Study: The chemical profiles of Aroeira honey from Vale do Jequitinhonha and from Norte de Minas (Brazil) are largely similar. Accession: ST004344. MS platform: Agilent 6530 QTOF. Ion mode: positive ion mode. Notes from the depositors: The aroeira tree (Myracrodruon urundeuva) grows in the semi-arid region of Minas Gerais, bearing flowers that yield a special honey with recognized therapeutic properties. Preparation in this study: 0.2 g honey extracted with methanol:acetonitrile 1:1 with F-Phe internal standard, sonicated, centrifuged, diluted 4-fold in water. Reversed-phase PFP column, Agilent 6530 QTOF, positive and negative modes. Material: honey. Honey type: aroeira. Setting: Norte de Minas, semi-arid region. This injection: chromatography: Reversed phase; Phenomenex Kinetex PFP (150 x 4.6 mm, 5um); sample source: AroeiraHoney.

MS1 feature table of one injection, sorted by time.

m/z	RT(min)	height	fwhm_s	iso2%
165.052	10.77	2.6e3	9	-
148.073	10.77	2.1e3	5	-
303.143	10.77	1.5e3	22	-
217.107	10.77	1.1e3	6	-
315.134	10.78	4.4e3	4	-
213.040	10.78	1.1e3	7	-
118.919	10.79	2.2e3	4	-
261.120	10.79	1.7e3	8	-
346.128	10.79	1.6e3	4	-
373.179	10.79	1.5e3	6	-
127.037	10.79	1.3e3	9	-
214.017	10.79	9.8e2	4	-
176.068	10.80	2.5e3	5	-
180.144	10.80	1.0e3	6	-
531.179	10.80	1.0e3	6	-
118.063	10.81	4.5e3	4	-
158.058	10.81	4.0e3	4	-
285.123	10.81	2.0e3	7	-
245.078	10.81	1.0e3	6	-
371.124	10.82	1.6e3	5	-
137.094	10.82	1.6e3	11	-
280.093	10.82	1.4e3	3	-
111.088	10.82	1.2e3	5	-
371.165	10.83	2.7e3	9	-
363.166	10.83	1.6e3	11	-
223.092	10.83	1.3e3	17	-
547.199	10.83	9.9e2	3	-
109.026	10.83	1.6e3	7	-
547.195	10.83	1.4e3	12	-
317.115	10.83	1.3e3	7	-
399.142	10.83	1.2e3	6	-
139.070	10.83	9.8e2	5	-
189.017	10.84	1.2e3	4	-
141.954	10.84	1.0e3	6	-
347.083	10.85	3.7e3	51	-
150.089	10.85	2.9e3	4	-
265.103	10.85	1.7e3	7	-
153.088	10.85	1.2e3	6	-
345.148	10.85	1.1e3	3	-
187.109	10.86	1.5e3	4	-
